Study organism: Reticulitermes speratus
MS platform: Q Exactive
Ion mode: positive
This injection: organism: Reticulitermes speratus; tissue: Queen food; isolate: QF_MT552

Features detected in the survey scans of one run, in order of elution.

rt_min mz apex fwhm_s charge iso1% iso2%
22.56 615.455 1.1e5 21 2 88 -
22.56 429.240 8.9e4 11 - - -
22.60 593.443 1.3e5 20 - - -
22.60 446.291 5.2e4 30 - - -
22.63 427.291 2.7e5 8 - - -
22.63 533.341 6.2e4 46 - - -
22.63 477.223 5.1e4 58 - - -
22.67 514.296 1.3e5 24 - - -
22.67 807.518 1.2e5 18 - - -
22.67 454.262 1.1e5 18 - - -
22.67 541.271 7.5e4 22 - - -
22.70 816.552 2.8e5 8 - - -
22.70 977.652 2.5e5 8 - - -
22.70 976.651 2.3e5 6 - - -
22.70 923.739 2.1e5 8 2 66 -
22.70 663.177 1.7e5 12 - - -
22.70 1227.763 1.7e5 10 1 85 -
22.70 489.816 1.5e5 68 - - -
22.70 809.520 1.3e5 18 1 44 -
22.70 519.258 1.1e5 14 - - -
22.70 506.261 1.0e5 16 - - -
22.70 942.208 9.6e4 16 - - -
22.70 560.302 8.9e4 22 - - -
22.70 739.103 8.3e4 12 - - -
22.70 501.246 7.8e4 24 - - -
22.70 869.453 7.7e4 16 - - -
22.70 401.342 7.5e4 14 - - -
22.70 304.198 7.5e4 42 - - -
22.70 279.232 5.7e4 33 - - -
22.70 366.212 4.9e4 196 - - -
22.70 283.154 4.3e4 66 - - -
22.74 1128.846 2.7e5 16 1 51 38
22.74 744.085 2.6e5 10 - - -
22.74 768.540 2.0e5 18 - - -
22.74 564.931 1.9e5 10 - - -
22.74 521.299 1.8e5 12 - - -
22.74 463.236 1.8e5 10 - - -
22.74 478.266 1.5e5 10 - - -
22.74 949.693 1.5e5 12 - - -
22.74 378.978 1.4e5 14 - - -
22.74 350.982 1.2e5 14 - - -
22.74 494.813 1.2e5 10 - - -
22.74 593.944 1.2e5 18 - - -
22.74 317.935 7.9e4 16 - - -
22.74 393.066 7.8e4 18 - - -
22.74 434.275 6.1e4 34 - - -
22.74 297.242 4.3e4 66 - - -
22.77 380.228 1.0e5 109 - - -
22.77 468.304 9.3e4 18 - - -
22.77 760.648 7.0e4 14 - - -
22.77 303.217 6.8e4 104 - - -
22.77 326.305 6.5e4 10 - - -
22.77 394.243 6.2e4 334 - - -
22.77 556.494 6.0e4 64 - - -
22.77 299.294 5.6e4 12 - - -
22.77 352.196 5.5e4 34 - - -
22.77 306.190 5.4e4 118 - - -
22.77 302.233 5.0e4 32 - - -
22.77 788.602 5.0e4 16 - - -
22.77 251.200 4.9e4 45 - - -
22.80 500.244 2.2e5 24 - - -
22.80 806.513 1.8e5 22 - - -
22.80 249.258 1.6e5 12 - - -
22.80 571.429 1.6e5 16 2 72 -
22.80 908.264 1.1e5 12 - - -
22.80 934.220 9.2e4 14 2 116 -
22.80 808.514 8.7e4 18 - - -
22.80 811.519 8.2e4 16 - - -
22.80 495.265 6.3e4 20 - - -
22.80 936.221 6.2e4 10 - - -
22.80 761.651 6.1e4 14 - - -
22.80 522.291 5.9e4 44 - - -
22.80 762.219 5.7e4 28 - - -
22.80 334.222 5.2e4 37 - - -
22.80 249.185 5.1e4 133 - - -
22.80 418.207 5.0e4 63 - - -
22.83 915.752 2.6e5 14 2 101 -
22.83 769.543 1.4e5 16 - - -
22.83 755.065 1.3e5 12 2 83 -
22.83 410.238 8.9e4 30 - - -
22.83 348.311 7.6e4 24 - - -
22.83 482.260 6.9e4 18 - - -
22.83 423.777 6.8e4 22 - - -
22.83 276.181 6.3e4 30 - - -
22.83 269.211 5.9e4 40 - - -
22.83 272.149 5.4e4 16 - - -
22.83 327.253 5.3e4 12 - - -
22.83 397.271 4.9e4 22 - - -
22.83 283.263 4.9e4 35 - - -
22.83 251.128 4.7e4 49 - - -
22.86 408.223 9.7e4 107 - - -
22.86 763.557 9.3e4 18 - - -
22.86 450.270 7.6e4 109 - - -
22.86 262.165 5.9e4 47 - - -
22.86 306.154 5.9e4 47 - - -
22.86 331.284 5.0e4 34 - - -
22.86 255.232 4.9e4 14 - - -
22.90 334.186 1.8e5 1980 - - -
22.90 290.160 1.6e5 1551 - - -
22.90 365.324 1.4e5 12 - - -
22.90 310.310 9.5e4 10 - - -
22.90 868.506 8.1e4 18 - - -
22.90 739.605 7.2e4 18 - - -
22.90 346.186 6.8e4 103 - - -
22.90 490.318 4.7e4 35 - - -
22.93 427.291 2.7e5 14 1 31 -
22.93 458.231 2.6e5 10 - - -
22.93 487.348 1.4e5 14 - - -
22.93 304.312 1.0e5 12 - - -
22.93 376.197 8.0e4 16 - - -
22.93 276.144 6.9e4 33 - - -
22.93 532.344 6.3e4 10 - - -
22.93 512.468 5.9e4 43 - - -
22.93 462.270 5.3e4 31 - - -
22.93 482.457 5.3e4 12 - - -
22.93 432.223 5.0e4 14 - - -
22.93 348.166 5.0e4 58 - - -
22.93 464.250 5.0e4 8 - - -
22.97 503.326 2.5e5 8 - - -
22.97 413.266 1.9e5 33 - - -
22.97 508.261 1.3e5 14 - - -
22.97 429.278 1.3e5 8 - - -
22.97 446.384 1.2e5 12 - - -
22.97 484.294 1.0e5 12 - - -
22.97 429.240 1.0e5 22 - - -
22.97 539.320 9.4e4 12 - - -
22.97 510.257 8.0e4 6 - - -
22.97 461.342 7.2e4 8 - - -
22.97 229.143 5.3e4 35 - - -
22.97 536.307 5.1e4 8 - - -
22.97 416.228 5.1e4 10 - - -
22.97 356.279 4.8e4 26 - - -
22.97 390.249 4.5e4 28 - - -
23.00 549.416 1.4e5 16 2 74 -
23.00 378.978 1.4e5 6 - - -
23.00 526.221 8.4e4 8 - - -
23.00 511.256 8.1e4 8 - - -
23.00 380.016 6.9e4 20 - - -
23.00 368.425 6.8e4 14 - - -
23.00 527.859 5.8e4 12 - - -
23.00 336.238 5.4e4 26 - - -
23.03 304.194 1.2e5 18 - - -
23.03 456.441 4.3e4 29 - - -
23.06 414.270 5.3e4 29 - - -
23.13 527.403 1.2e5 18 2 95 -
23.13 304.307 1.1e5 18 - - -
23.13 357.236 5.6e4 31 - - -
23.13 460.255 4.5e4 12 - - -
23.16 362.181 5.6e4 31 - - -
23.16 325.201 4.2e4 21 - - -
23.19 304.189 1.3e5 37 - - -
23.19 358.308 6.2e4 8 - - -
23.19 374.282 6.1e4 10 - - -
23.19 273.185 5.1e4 16 - - -
23.19 259.071 4.7e4 25 - - -
23.23 495.301 7.4e4 10 - - -
23.23 335.222 4.2e4 45 - - -
23.26 237.112 4.1e4 58 - - -
23.30 272.222 4.5e4 10 - - -
23.30 480.281 4.4e4 42 - - -
23.33 388.342 2.7e5 12 1 25 -
23.33 254.212 9.7e4 10 - - -
23.33 359.993 5.0e4 27 - - -
23.36 505.390 1.3e5 16 2 60 -
23.36 573.900 1.0e5 7 - - -
23.36 304.199 5.1e4 30 - - -
23.36 377.019 4.5e4 29 - - -
23.39 242.035 1.5e5 169 - - -
23.39 340.063 4.7e4 99 - - -
23.39 460.291 4.4e4 121 - - -
23.42 371.101 1.3e5 11 1 32 -
23.42 304.306 1.2e5 33 - - -
23.45 483.377 1.3e5 17 2 66 -
23.48 490.178 1.0e5 10 - - -
23.48 227.070 6.2e4 163 - - -
23.52 364.233 4.9e4 86 - - -
23.52 300.025 4.4e4 141 - - -
23.55 304.277 7.0e4 50 - - -
23.55 366.212 5.2e4 55 - - -
23.58 301.126 9.6e4 169 - - -
23.58 304.282 6.4e4 44 - - -
23.58 227.201 4.7e4 60 - - -
23.61 313.028 4.7e4 48 - - -
23.61 432.223 4.7e4 143 - - -
23.64 304.299 6.1e4 34 - - -
23.64 652.412 4.9e4 52 - - -
23.64 446.291 4.8e4 23 - - -
23.67 461.363 8.8e4 19 2 76 -
23.67 251.185 7.2e4 27 - - -
23.67 504.348 6.5e4 9 - - -
23.67 304.313 6.4e4 25 - - -
23.67 246.134 4.3e4 39 - - -
23.70 485.316 1.1e5 11 - - -
23.73 287.205 8.4e4 161 - - -
23.73 473.132 4.8e4 132 - - -
23.73 269.063 4.3e4 96 - - -
23.76 304.272 1.5e5 182 - - -
23.76 287.237 6.9e4 35 - - -
23.76 834.240 6.6e4 48 - - -
23.76 447.347 4.6e4 27 - - -
